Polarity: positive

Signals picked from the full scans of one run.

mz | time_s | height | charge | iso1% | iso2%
662.670 | 1019 | 4.6e1 | - | - | -
357.268 | 1019 | 4.4e1 | - | - | -
557.483 | 1019 | 2.7e1 | - | - | -
677.502 | 1019 | 1.6e1 | - | - | -
652.676 | 1020 | 4.2e1 | - | - | -
617.587 | 1020 | 3.9e1 | - | - | -
546.509 | 1020 | 2.3e1 | - | - | -
611.640 | 1020 | 2.0e1 | - | - | -
719.718 | 1020 | 1.4e1 | - | - | -
336.328 | 1020 | 1.4e1 | - | - | -
697.660 | 1020 | 3.9e1 | - | - | -
685.456 | 1020 | 3.6e1 | - | - | -
698.679 | 1020 | 2.9e1 | - | - | -
374.309 | 1021 | 3.2e1 | - | - | -
175.148 | 1021 | 2.1e1 | - | - | -
341.103 | 1021 | 1.1e1 | - | - | -
642.604 | 1021 | 3.2e1 | - | - | -
520.490 | 1021 | 2.8e1 | - | - | -
415.305 | 1021 | 2.7e1 | - | - | -
597.612 | 1021 | 2.3e1 | - | - | -
723.646 | 1021 | 1.8e1 | - | - | -
149.029 | 1021 | 1.7e1 | - | - | -
954.625 | 1022 | 4.3e1 | 1 | 57 | -
696.667 | 1022 | 3.9e1 | - | - | -
670.634 | 1022 | 3.9e1 | - | - | -
667.599 | 1022 | 2.8e1 | - | - | -
730.713 | 1022 | 2.7e1 | - | - | -
583.596 | 1022 | 2.5e1 | - | - | -
653.573 | 1022 | 2.1e1 | - | - | -
611.531 | 1022 | 2.0e1 | - | - | -
510.502 | 1023 | 3.9e1 | - | - | -
512.521 | 1023 | 3.5e1 | - | - | -
102.090 | 1023 | 3.2e1 | - | - | -
532.487 | 1023 | 2.7e1 | - | - | -
508.491 | 1023 | 2.6e1 | - | - | -
273.175 | 1023 | 2.5e1 | - | - | -
129.991 | 1023 | 1.9e1 | - | - | -
484.492 | 1023 | 1.6e1 | - | - | -
541.457 | 1023 | 1.5e1 | - | - | -
597.604 | 1023 | 3.9e1 | - | - | -
585.507 | 1023 | 3.1e1 | - | - | -
691.685 | 1023 | 2.5e1 | - | - | -
934.520 | 1023 | 1.9e1 | - | - | -
459.328 | 1023 | 1.6e1 | - | - | -
588.548 | 1024 | 4.8e1 | - | - | -
704.705 | 1024 | 4.2e1 | - | - | -
585.521 | 1024 | 3.6e1 | - | - | -
570.600 | 1024 | 2.8e1 | - | - | -
506.475 | 1024 | 2.4e1 | - | - | -
750.725 | 1024 | 2.2e1 | - | - | -
770.669 | 1024 | 1.6e1 | - | - | -
651.652 | 1024 | 5.0e1 | - | - | -
567.568 | 1024 | 4.6e1 | - | - | -
704.686 | 1024 | 4.5e1 | - | - | -
569.582 | 1024 | 3.5e1 | - | - | -
571.485 | 1024 | 3.1e1 | - | - | -
671.628 | 1024 | 3.1e1 | - | - | -
112.089 | 1024 | 2.1e1 | - | - | -
505.452 | 1024 | 2.0e1 | - | - | -
569.478 | 1024 | 1.7e1 | - | - | -
602.563 | 1025 | 5.1e1 | - | - | -
629.577 | 1025 | 4.6e1 | - | - | -
601.540 | 1025 | 4.5e1 | - | - | -
643.594 | 1025 | 4.4e1 | - | - | -
534.508 | 1025 | 4.4e1 | - | - | -
102.130 | 1025 | 3.5e1 | - | - | -
586.525 | 1025 | 3.0e1 | - | - | -
712.679 | 1025 | 2.9e1 | - | - | -
569.592 | 1025 | 2.2e1 | - | - | -
265.964 | 1025 | 1.7e1 | - | - | -
491.436 | 1025 | 1.6e1 | - | - | -
752.696 | 1025 | 1.5e1 | - | - | -
402.296 | 1025 | 1.2e1 | - | - | -
663.661 | 1025 | 5.0e1 | - | - | -
146.986 | 1025 | 4.9e1 | - | - | -
556.583 | 1025 | 3.4e1 | - | - | -
698.653 | 1025 | 3.2e1 | - | - | -
584.508 | 1025 | 2.7e1 | - | - | -
893.495 | 1025 | 2.5e1 | - | - | -
778.736 | 1025 | 1.7e1 | - | - | -
514.544 | 1025 | 1.7e1 | - | - | -
504.457 | 1025 | 1.6e1 | - | - | -
674.662 | 1026 | 5.1e1 | - | - | -
672.632 | 1026 | 5.0e1 | - | - | -
577.544 | 1026 | 5.0e1 | - | - | -
617.579 | 1026 | 4.9e1 | - | - | -
603.566 | 1026 | 4.9e1 | - | - | -
702.686 | 1026 | 4.5e1 | - | - | -
587.536 | 1026 | 4.0e1 | - | - | -
933.536 | 1026 | 3.1e1 | - | - | -
521.485 | 1026 | 3.1e1 | - | - | -
217.107 | 1026 | 3.1e1 | - | - | -
519.469 | 1026 | 2.6e1 | - | - | -
511.507 | 1026 | 2.4e1 | - | - | -
103.960 | 1026 | 2.3e1 | - | - | -
726.671 | 1026 | 2.3e1 | - | - | -
544.492 | 1026 | 2.2e1 | - | - | -
522.500 | 1026 | 4.2e1 | - | - | -
391.291 | 1026 | 4.2e1 | - | - | -
642.592 | 1026 | 4.1e1 | - | - | -
